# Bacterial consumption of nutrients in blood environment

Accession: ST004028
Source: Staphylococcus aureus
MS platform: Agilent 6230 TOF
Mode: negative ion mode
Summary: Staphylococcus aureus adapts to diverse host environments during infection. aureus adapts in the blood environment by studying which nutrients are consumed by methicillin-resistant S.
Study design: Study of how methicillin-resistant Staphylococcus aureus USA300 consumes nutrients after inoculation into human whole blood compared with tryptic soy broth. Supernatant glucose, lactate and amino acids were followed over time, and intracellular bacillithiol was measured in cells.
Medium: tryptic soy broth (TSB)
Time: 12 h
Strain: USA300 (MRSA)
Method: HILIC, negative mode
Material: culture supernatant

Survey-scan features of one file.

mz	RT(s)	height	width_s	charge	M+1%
300.917	46	9.8e3	4	-	-
387.927	46	8.1e3	5	-	-
663.479	46	7.7e3	5	-	-
505.036	46	7.1e3	5	-	-
452.057	46	7.0e3	4	-	-
284.010	46	7.0e3	8	-	-
1138.020	46	6.8e3	6	-	-
385.060	46	6.2e3	6	-	-
357.836	46	6.1e3	5	-	-
463.083	46	6.1e3	4	-	-
367.968	46	5.6e3	4	-	-
451.990	46	5.5e3	17	-	-
184.957	47	4.2e4	7	-	-
518.090	47	4.2e4	6	1	27
254.963	47	2.8e4	7	-	-
349.873	47	1.9e4	6	-	-
276.894	47	1.9e4	4	-	-
550.116	47	1.6e4	5	1	34
341.030	47	1.3e4	7	-	-
449.068	47	1.1e4	5	-	-
415.083	47	1.0e4	4	-	-
455.015	47	9.0e3	4	-	-
184.910	47	8.7e3	6	-	-
84.951	47	8.0e3	7	-	-
286.935	47	7.8e3	6	-	-
293.177	47	7.6e3	8	-	-
433.040	47	7.1e3	6	-	-
182.013	47	7.0e3	9	-	-
474.064	47	6.6e3	5	-	-
324.054	47	6.2e3	9	-	-
172.939	47	6.1e3	7	-	-
637.148	48	3.6e4	7	1	31
424.084	48	2.9e4	9	1	21
79.957	48	2.2e4	8	-	-
286.004	48	2.1e4	8	-	-
290.069	48	9.6e3	8	-	-
627.107	48	6.4e3	8	-	-
153.018	49	2.5e4	8	-	-
409.977	49	1.9e4	12	-	-
300.013	49	1.6e4	7	-	-
214.969	49	1.4e4	8	-	-
305.961	49	8.6e3	7	-	-
355.964	49	8.1e3	12	-	-
299.004	49	7.1e3	7	-	-
1021.625	49	6.9e3	6	-	-
421.934	49	6.7e3	6	-	-
243.756	50	4.1e4	11	-	-
239.759	50	2.8e4	12	-	-
200.953	50	2.3e4	8	-	-
445.733	50	1.7e4	10	-	-
329.012	50	1.7e4	7	-	-
141.921	50	1.5e4	23	-	-
289.947	50	1.3e4	6	-	-
245.756	50	1.3e4	9	-	-
447.732	50	1.1e4	9	-	-
285.706	50	1.1e4	7	-	-
410.067	50	1.0e4	8	-	-
143.912	50	8.6e3	10	-	-
355.969	50	8.5e3	8	-	-
200.813	50	8.0e3	12	-	-
359.020	50	7.8e3	10	-	-
284.991	50	7.6e3	9	-	-
373.029	50	7.4e3	9	-	-
665.143	50	7.0e3	7	-	-
192.910	50	6.6e3	8	-	-
442.046	50	6.5e3	10	-	-
1101.840	50	6.4e3	10	-	-
219.992	50	6.4e3	7	-	-
443.901	50	5.8e3	7	-	-
445.896	50	5.8e3	8	-	-
797.248	50	5.7e3	7	-	-
566.977	50	5.4e3	6	-	-
395.964	50	5.3e3	10	-	-
389.041	50	5.3e3	7	-	-
480.959	51	2.8e4	11	-	-
229.962	51	2.8e4	7	-	-
226.760	51	1.7e4	12	-	-
344.011	51	1.4e4	6	-	-
287.704	51	8.7e3	7	-	-
539.113	51	8.4e3	8	-	-
1099.837	51	7.8e3	10	-	-
194.909	51	7.0e3	9	-	-
443.735	51	6.8e3	9	-	-
176.985	51	5.5e3	16	-	-
426.025	51	5.5e3	7	-	-
357.078	52	3.9e4	7	1	19
287.985	52	3.1e4	6	-	-
279.017	52	2.2e4	10	1	19
194.995	52	2.2e4	8	-	-
398.033	52	1.9e4	9	1	31
525.131	52	1.9e4	7	1	29
219.004	52	1.3e4	6	-	-
255.994	52	1.3e4	8	-	-
264.944	52	1.0e4	14	-	-
382.037	52	9.4e3	9	-	-
333.025	52	7.2e3	8	-	-
222.990	52	7.1e3	9	-	-
198.976	52	7.0e3	5	-	-
440.047	52	6.7e3	6	-	-
237.010	52	6.6e3	8	-	-
